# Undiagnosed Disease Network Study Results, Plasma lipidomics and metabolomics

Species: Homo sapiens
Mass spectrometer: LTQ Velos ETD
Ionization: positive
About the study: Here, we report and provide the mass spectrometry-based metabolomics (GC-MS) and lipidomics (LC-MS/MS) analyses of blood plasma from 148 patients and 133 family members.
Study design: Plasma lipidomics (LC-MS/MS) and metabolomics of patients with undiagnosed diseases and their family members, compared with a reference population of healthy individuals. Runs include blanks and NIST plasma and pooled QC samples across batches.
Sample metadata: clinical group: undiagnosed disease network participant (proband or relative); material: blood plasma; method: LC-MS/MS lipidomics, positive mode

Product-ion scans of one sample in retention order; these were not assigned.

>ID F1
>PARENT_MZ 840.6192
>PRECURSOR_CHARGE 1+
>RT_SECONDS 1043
184.0138 3
502.3695 10
550.1808 3
655.5349 6
657.4853 13
780.5252 14
781.5307 73
782.5112 100

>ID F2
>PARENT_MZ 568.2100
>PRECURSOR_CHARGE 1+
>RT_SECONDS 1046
237.0792 100
238.0796 32
239.0755 52
313.0950 4

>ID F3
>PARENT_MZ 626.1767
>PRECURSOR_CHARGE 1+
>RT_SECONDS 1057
149.0448 6
163.0604 7
221.0841 19
237.0792 26
239.0948 4
266.9986 7
281.0509 18
285.0094 8
299.0612 8
341.0178 3
355.0694 100
371.0644 6
400.9841 11
415.0362 9

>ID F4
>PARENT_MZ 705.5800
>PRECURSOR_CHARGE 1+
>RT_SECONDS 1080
124.9996 3
184.0730 100
185.0766 27
186.0774 12

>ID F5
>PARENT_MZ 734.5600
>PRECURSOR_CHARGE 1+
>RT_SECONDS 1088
183.9791 100
184.9840 31
185.9930 11

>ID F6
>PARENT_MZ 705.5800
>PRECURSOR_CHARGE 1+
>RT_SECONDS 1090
124.9996 4
184.0731 100
185.0767 28
186.0775 11

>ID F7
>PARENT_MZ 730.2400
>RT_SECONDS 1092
184.0697 28
237.0700 17
681.0953 100

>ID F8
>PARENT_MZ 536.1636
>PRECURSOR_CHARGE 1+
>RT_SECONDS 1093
147.0657 20
149.0448 38
167.0555 3
221.0844 12
223.0637 10
239.0950 3
281.0511 100
299.0615 48
326.9657 13
341.0177 17
344.9762 11
359.0286 7
415.0367 48
503.1075 3

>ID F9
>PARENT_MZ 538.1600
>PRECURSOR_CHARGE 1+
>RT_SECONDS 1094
147.0657 37
149.0448 67
151.0415 18
221.0843 17
281.0512 94
282.0516 42
283.0485 100
299.0614 43
300.0620 24
301.0592 50
328.9630 21
343.0156 24
346.9741 18
417.0345 71

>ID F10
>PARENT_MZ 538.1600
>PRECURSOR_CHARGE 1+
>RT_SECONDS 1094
281.0674 13
282.0743 6
283.0686 17
504.3064 5
505.0922 45
520.2236 12
521.1006 100

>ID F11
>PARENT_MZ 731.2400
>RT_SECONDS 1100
184.0729 100
185.0764 15
237.0790 52
238.0797 23
311.0984 3

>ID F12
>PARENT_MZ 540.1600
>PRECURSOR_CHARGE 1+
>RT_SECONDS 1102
147.0656 21
149.0447 40
149.0623 17
151.0414 31
281.0508 26
282.0519 26
283.0480 100
284.0481 35
285.0451 39
301.0588 46
303.0550 21
417.0349 17
418.0345 18
419.0321 57

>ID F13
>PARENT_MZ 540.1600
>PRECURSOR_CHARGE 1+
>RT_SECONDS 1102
281.0554 4
282.0294 3
282.9929 14
283.9426 5
284.9555 7
507.0099 41
522.1135 7
523.0172 100

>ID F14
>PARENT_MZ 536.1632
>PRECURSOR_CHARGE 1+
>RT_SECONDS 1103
147.0655 21
149.0447 37
221.0841 12
223.0636 10
281.0509 100
299.0612 47
326.9653 14
341.0175 16
344.9758 11
359.0281 7
415.0362 47
503.1071 3

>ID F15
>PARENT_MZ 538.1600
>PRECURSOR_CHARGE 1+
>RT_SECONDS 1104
147.0654 33
149.0446 57
151.0412 16
221.0840 12
281.0507 84
282.0510 36
283.0479 100
299.0608 38
300.0617 22
301.0587 45
328.9637 16
343.0151 21
346.9740 16
417.0339 77

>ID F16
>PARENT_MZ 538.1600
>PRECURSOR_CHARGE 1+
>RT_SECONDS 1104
281.1077 11
282.0598 5
283.0644 15
505.0934 46
520.3345 11
521.1174 100

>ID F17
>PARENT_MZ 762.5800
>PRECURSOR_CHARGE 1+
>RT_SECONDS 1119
124.9997 4
184.0733 100
185.0768 43
186.0776 45
187.0812 11

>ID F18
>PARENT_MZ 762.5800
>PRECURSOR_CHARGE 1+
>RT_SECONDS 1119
184.0242 100
185.0136 52
186.0216 53
187.0130 13

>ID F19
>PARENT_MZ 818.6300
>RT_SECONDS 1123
183.9553 100
759.5139 5
760.4987 27
780.5023 10

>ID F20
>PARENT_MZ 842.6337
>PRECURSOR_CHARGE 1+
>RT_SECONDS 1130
134.1274 4
146.9818 12
168.2021 4
168.8031 4
172.0441 3
184.0729 100
265.8006 4
283.8604 4
304.9847 4
581.7259 4
592.3072 4
593.7822 4
659.5023 30
761.8797 4

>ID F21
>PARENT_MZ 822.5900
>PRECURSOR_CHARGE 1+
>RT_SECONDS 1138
184.0066 100
184.9768 25
186.0018 8
762.5097 3
763.4166 27

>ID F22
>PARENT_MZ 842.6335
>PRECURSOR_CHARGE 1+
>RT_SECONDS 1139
146.9814 39
184.0730 44
513.2368 5
637.5187 19
659.5003 100
783.4901 11

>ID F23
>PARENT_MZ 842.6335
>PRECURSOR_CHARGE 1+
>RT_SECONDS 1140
659.4709 13
782.8292 4
783.4323 100
784.4972 15

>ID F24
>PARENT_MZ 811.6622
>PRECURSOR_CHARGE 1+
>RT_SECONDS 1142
183.9732 100
185.0354 30
185.9820 18
753.4589 37

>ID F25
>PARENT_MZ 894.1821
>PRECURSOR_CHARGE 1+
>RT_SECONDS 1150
682.9286 6
756.9164 5
770.9321 64
785.1051 3
786.8477 68
787.6066 4
844.9744 18
857.8251 3
858.9442 32
861.0769 6
876.1671 31
876.9952 100

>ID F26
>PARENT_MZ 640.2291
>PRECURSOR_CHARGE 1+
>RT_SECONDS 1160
237.0664 100
311.1180 15
355.1672 4
371.0781 12
385.1233 5
459.0901 3

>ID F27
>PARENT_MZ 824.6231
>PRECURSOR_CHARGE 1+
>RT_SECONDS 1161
184.0730 100
185.0771 10
198.0890 15
240.0986 4
250.7515 4
361.2451 4
547.8198 4
583.5059 4
587.3605 4

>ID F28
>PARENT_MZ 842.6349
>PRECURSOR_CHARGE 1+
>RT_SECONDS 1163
184.0533 59
458.3364 28
550.3836 7
659.5395 4
701.5911 3
782.5260 8
783.4827 87
784.5636 100

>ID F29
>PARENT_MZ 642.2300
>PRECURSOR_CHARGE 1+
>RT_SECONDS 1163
236.9966 100
237.9924 40
239.0001 51
310.9975 11
312.0174 6
313.0279 10
357.0341 3
370.9594 9
373.0881 9
385.1526 4
387.1520 6
461.1078 5
521.0715 3

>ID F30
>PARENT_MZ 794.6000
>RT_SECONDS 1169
184.0190 100
185.0153 17
186.0421 3
527.3151 4
553.4138 3
611.5288 4
735.4418 20

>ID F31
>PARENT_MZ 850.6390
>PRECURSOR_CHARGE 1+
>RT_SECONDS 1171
152.9271 5
184.0732 100
185.0780 12
229.2051 5
323.9710 5
343.7164 5
391.8550 6
436.2001 6
546.8312 6
565.3749 6
667.5862 19
668.7375 5
672.1383 5
780.7582 5

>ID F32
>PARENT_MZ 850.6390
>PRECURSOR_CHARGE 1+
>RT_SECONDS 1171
184.0605 20
526.3373 7
544.2267 100
570.3804 29
627.5977 17
667.5935 19
765.6525 7
790.6391 11
791.4761 50
792.5565 73
806.6035 6
807.5966 9
818.5374 33
832.6603 13

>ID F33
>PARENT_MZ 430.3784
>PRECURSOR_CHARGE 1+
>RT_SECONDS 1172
136.0033 6
163.0690 6
164.0498 65
165.0542 100
166.1228 16
177.1085 5
191.1286 4
205.0656 65
219.1313 6
387.2529 19
401.2928 8
402.3293 5
411.3306 5
412.3213 6

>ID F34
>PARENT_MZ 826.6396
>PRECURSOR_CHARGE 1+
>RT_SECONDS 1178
184.0502 30
185.1686 5
279.0826 4
375.4100 8
441.2443 5
462.3189 12
464.2500 7
490.5046 4
542.1516 5
544.4731 8
546.0576 6
764.6917 5
767.5246 100
768.5585 55

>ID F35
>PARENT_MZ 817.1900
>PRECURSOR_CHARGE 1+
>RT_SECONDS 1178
183.9704 5
622.9178 5
633.4841 3
696.9749 5
710.9327 20
726.9769 8
757.4082 100
758.4250 51
785.0133 6
798.8690 5

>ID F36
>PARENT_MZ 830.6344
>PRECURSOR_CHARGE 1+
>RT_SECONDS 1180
184.1009 7
504.3734 5
647.5800 22
770.6651 11
771.5195 100
772.6560 71
794.5551 6

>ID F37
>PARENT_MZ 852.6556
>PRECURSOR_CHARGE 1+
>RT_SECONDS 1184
184.1820 4
464.4337 4
490.4806 8
609.4102 4
711.6645 3
792.8046 4
793.6541 10
794.4790 100
803.0381 3
816.6678 10
820.6375 4
832.6425 10
833.5032 4
834.6008 9

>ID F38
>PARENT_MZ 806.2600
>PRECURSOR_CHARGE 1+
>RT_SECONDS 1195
163.0600 3
184.0731 12
237.0791 100
238.0797 27
239.0755 25
311.0974 5

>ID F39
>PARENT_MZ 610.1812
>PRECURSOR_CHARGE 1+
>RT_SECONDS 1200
147.0656 6
149.0448 12
221.0842 33
239.0950 8
266.9988 14
281.0511 22
285.0096 16
299.0614 10
326.9653 3
355.0695 100
400.9843 16
415.0365 11
418.9948 3

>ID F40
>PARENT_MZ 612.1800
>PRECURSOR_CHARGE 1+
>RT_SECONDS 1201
149.0446 19
221.0841 39
222.0848 12
223.0805 15
266.9987 13
281.0507 21
283.0482 15
285.0093 15
287.0066 12
355.0694 67
356.0702 47
357.0674 100
402.9817 18
417.0339 13

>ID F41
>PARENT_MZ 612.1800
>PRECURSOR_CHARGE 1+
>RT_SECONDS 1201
221.0099 6
280.9806 5
282.9667 4
355.0104 62
356.0126 46
356.9842 100
373.0095 5
578.9808 7
595.0266 3

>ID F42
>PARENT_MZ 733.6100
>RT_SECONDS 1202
184.0730 100
185.0766 26
186.0774 11

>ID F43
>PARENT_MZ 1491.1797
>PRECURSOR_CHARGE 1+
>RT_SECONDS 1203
731.5217 53
745.5452 3
760.4893 77
774.5648 8
943.5216 100

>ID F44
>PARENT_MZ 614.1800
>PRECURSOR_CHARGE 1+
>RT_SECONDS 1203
149.0445 24
221.0840 30
222.0845 19
223.0804 39
268.9955 23
283.0477 29
287.0063 28
355.0688 20
356.0704 28
357.0672 100
358.0675 49
359.0646 54
402.9820 18
404.9792 21

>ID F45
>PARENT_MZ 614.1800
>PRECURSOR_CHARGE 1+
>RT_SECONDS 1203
283.0240 4
355.0506 19
356.0648 23
357.0459 100
358.0316 45
359.0329 59
373.1108 4
375.1336 4
581.0613 8
596.9160 4

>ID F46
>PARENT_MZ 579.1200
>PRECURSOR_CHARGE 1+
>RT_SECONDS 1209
152.1294 25
221.0959 38
222.2130 41
223.1956 63
225.9608 29
266.2380 100
281.0948 29
283.1109 26
321.2424 32
355.1231 87
357.0575 90
416.1038 23
417.0734 51
491.2777 29

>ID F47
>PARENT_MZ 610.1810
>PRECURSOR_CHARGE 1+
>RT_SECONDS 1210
147.0655 6
149.0446 12
221.0840 32
239.0948 7
266.9986 14
281.0508 22
285.0093 16
299.0610 11
326.9648 3
355.0692 100
400.9838 16
415.0361 10
418.9947 3

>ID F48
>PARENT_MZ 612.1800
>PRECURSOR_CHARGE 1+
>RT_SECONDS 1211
147.0656 14
149.0447 28
221.0840 49
223.0804 21
266.9984 23
268.9955 20
281.0510 25
283.0476 20
285.0091 22
287.0062 20
355.0693 62
356.0704 36
357.0672 100
402.9820 26

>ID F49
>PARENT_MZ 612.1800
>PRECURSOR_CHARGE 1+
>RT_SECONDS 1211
221.1556 5
281.1295 3
283.1532 3
355.1096 61
356.0869 39
357.0842 100
357.8688 3
371.1814 3
373.1917 5
579.0662 8
595.1990 3

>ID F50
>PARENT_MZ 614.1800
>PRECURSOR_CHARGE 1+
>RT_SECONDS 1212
149.0446 19
221.0843 27
222.0845 12
223.0801 29
268.9959 19
283.0482 23
287.0066 19
355.0694 17
356.0704 22
357.0673 100
358.0677 41
359.0649 51
404.9799 17
419.0335 12

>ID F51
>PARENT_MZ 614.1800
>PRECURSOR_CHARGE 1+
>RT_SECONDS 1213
222.2106 4
223.1533 6
283.0428 5
355.1364 16
356.1583 26
357.1087 100
358.0947 60
359.0880 76
373.1573 4
374.0941 3
375.0706 4
581.0973 8
597.1522 6

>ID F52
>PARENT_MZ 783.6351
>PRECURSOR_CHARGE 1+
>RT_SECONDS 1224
184.0238 100
723.4407 12
724.4478 8
765.5975 12

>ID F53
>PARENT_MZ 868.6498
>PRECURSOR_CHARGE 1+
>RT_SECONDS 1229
502.3461 13
506.4226 8
808.6180 19
809.5688 28
810.6048 100

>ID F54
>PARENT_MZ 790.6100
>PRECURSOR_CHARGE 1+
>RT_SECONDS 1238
124.9996 3
184.0732 100
185.0767 39
186.0775 38
187.0810 9

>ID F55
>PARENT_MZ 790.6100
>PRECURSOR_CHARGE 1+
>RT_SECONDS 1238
183.9893 100
184.9855 40
185.9809 35
186.9774 7
649.5240 5
747.4995 5

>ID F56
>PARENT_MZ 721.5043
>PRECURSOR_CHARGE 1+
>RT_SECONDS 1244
112.8974 5
184.0728 100
185.0768 14
192.0401 7
280.2990 12
551.3180 17
595.2234 6
624.9260 7
674.2327 6

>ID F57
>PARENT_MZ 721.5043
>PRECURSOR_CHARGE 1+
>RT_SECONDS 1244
184.0835 100
185.2032 7
281.2814 6
357.1083 9
434.3196 6
468.2851 5
481.2896 8
596.4558 5
597.5325 37
599.1918 7
663.5374 9
703.7766 4

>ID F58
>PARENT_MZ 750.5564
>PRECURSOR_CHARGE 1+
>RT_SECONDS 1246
146.9815 23
184.0730 100
185.0766 17
186.0775 8
359.2582 13
387.2876 4
439.1989 5
495.2654 42
551.3271 84
603.5396 4
604.5392 5
607.3907 63
626.5179 9
663.4548 16

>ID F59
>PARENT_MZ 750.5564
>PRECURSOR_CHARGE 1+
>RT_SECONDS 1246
184.0762 12
359.2452 5
390.2849 4
392.2910 16
607.3718 10
625.4964 18
626.5136 18
663.3937 100

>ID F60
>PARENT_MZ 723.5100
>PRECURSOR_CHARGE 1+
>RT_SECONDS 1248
184.0249 6
598.6585 7
599.4980 13
607.4039 6
663.3644 53
664.3438 100
706.4543 3
